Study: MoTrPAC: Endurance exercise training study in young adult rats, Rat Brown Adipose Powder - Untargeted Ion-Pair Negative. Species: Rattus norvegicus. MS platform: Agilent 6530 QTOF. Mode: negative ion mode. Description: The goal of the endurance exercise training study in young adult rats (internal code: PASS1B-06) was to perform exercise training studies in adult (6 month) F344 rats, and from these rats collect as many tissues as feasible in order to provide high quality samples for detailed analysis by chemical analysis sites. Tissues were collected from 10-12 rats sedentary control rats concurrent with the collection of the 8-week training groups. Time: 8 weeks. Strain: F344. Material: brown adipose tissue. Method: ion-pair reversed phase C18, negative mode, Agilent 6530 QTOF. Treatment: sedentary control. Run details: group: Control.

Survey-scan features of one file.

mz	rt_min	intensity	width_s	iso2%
310.203	0.27	1.4e4	6	-
980.018	0.37	3.9e5	3	5
982.992	0.37	9.1e4	3	-
955.972	0.37	2.6e4	5	-
1037.931	0.37	2.1e4	3	-
116.929	0.94	1.2e4	23	-
59.017	1.05	6.8e4	12	-
682.993	1.07	4.1e4	9	-
823.011	1.07	1.3e4	8	-
141.026	1.10	3.6e5	5	1
778.977	1.10	1.5e5	8	-
157.001	1.10	9.1e4	5	8
812.926	1.10	5.4e4	6	-
894.933	1.10	5.1e4	6	-
518.978	1.10	4.6e4	9	-
1170.907	1.10	3.9e4	6	75
436.971	1.10	3.3e4	6	-
1006.891	1.10	3.2e4	8	69
1090.899	1.10	2.6e4	6	-
893.937	1.10	2.3e4	6	-
1073.928	1.10	2.3e4	6	-
1140.955	1.10	2.1e4	6	-
1186.883	1.10	2.0e4	6	-
991.921	1.10	2.0e4	6	-
1155.937	1.10	2.0e4	6	-
435.975	1.10	1.7e4	6	-
1104.876	1.10	1.6e4	6	-
1188.883	1.10	1.5e4	4	-
1106.878	1.10	1.3e4	4	-
744.894	1.10	1.2e4	6	-
798.951	1.10	1.2e4	9	-
794.949	1.12	1.4e5	9	-
876.956	1.12	1.1e5	8	-
958.964	1.12	7.6e4	8	-
698.967	1.12	6.0e4	8	17
714.941	1.12	5.4e4	8	19
878.956	1.12	4.7e4	8	-
503.006	1.12	2.5e4	4	-
1139.954	1.12	1.3e4	8	-
217.004	1.19	1.4e4	3	-
220.119	1.20	1.5e5	4	-
146.083	1.20	4.9e4	3	-
145.062	1.22	7.4e4	3	-
316.117	1.22	4.1e4	4	-
179.056	1.22	3.3e4	4	-
104.036	1.22	2.2e4	3	-
242.080	1.22	1.9e4	4	-
131.046	1.22	1.6e4	3	-
239.077	1.22	1.5e4	4	-
410.128	1.24	1.6e5	3	11
381.110	1.24	1.3e5	5	6
285.113	1.24	3.7e4	3	-
792.245	1.24	3.3e4	3	-
917.259	1.24	2.3e4	3	-
214.049	1.24	1.9e4	4	-
402.165	1.24	1.4e4	3	-
631.137	1.25	6.4e4	6	-
660.156	1.25	6.1e4	4	-
1035.199	1.25	3.8e4	3	38
910.185	1.25	3.7e4	3	36
1160.214	1.25	3.6e4	3	45
506.123	1.25	2.7e4	5	-
535.142	1.25	1.4e4	5	-
124.008	1.27	4.2e5	8	5
249.022	1.27	3.0e5	6	9
499.052	1.27	2.2e5	5	20
874.095	1.27	2.0e5	4	36
749.080	1.27	1.8e5	5	30
999.109	1.27	1.4e5	4	44
624.066	1.27	1.4e5	5	26
1124.124	1.27	1.3e5	4	53
756.152	1.27	6.1e4	5	-
1131.195	1.27	5.1e4	4	-
881.165	1.27	4.9e4	5	-
1006.180	1.27	4.5e4	5	34
79.958	1.27	3.4e4	8	-
1133.193	1.27	2.0e4	5	23
839.121	1.27	1.9e4	4	28
964.136	1.27	1.7e4	4	39
589.092	1.27	1.6e4	5	18
1116.189	1.27	1.4e4	5	-
111.947	1.27	1.4e4	8	-
1089.150	1.27	1.4e4	4	41
883.163	1.27	1.3e4	5	-
1186.632	1.27	1.2e4	3	-
714.106	1.27	1.2e4	4	-
1130.179	1.29	3.3e4	3	-
374.037	1.29	2.2e4	6	-
991.173	1.29	1.7e4	5	43
866.159	1.29	1.6e4	5	34
741.145	1.29	1.5e4	5	26
616.130	1.29	1.5e4	4	33
630.121	1.30	1.2e5	4	-
880.150	1.30	8.6e4	4	-
755.135	1.30	7.6e4	4	-
1005.165	1.30	4.7e4	4	-
364.092	1.30	2.9e4	6	-
1012.233	1.30	1.6e4	4	-
762.205	1.30	1.5e4	4	-
1137.246	1.30	1.4e4	4	-
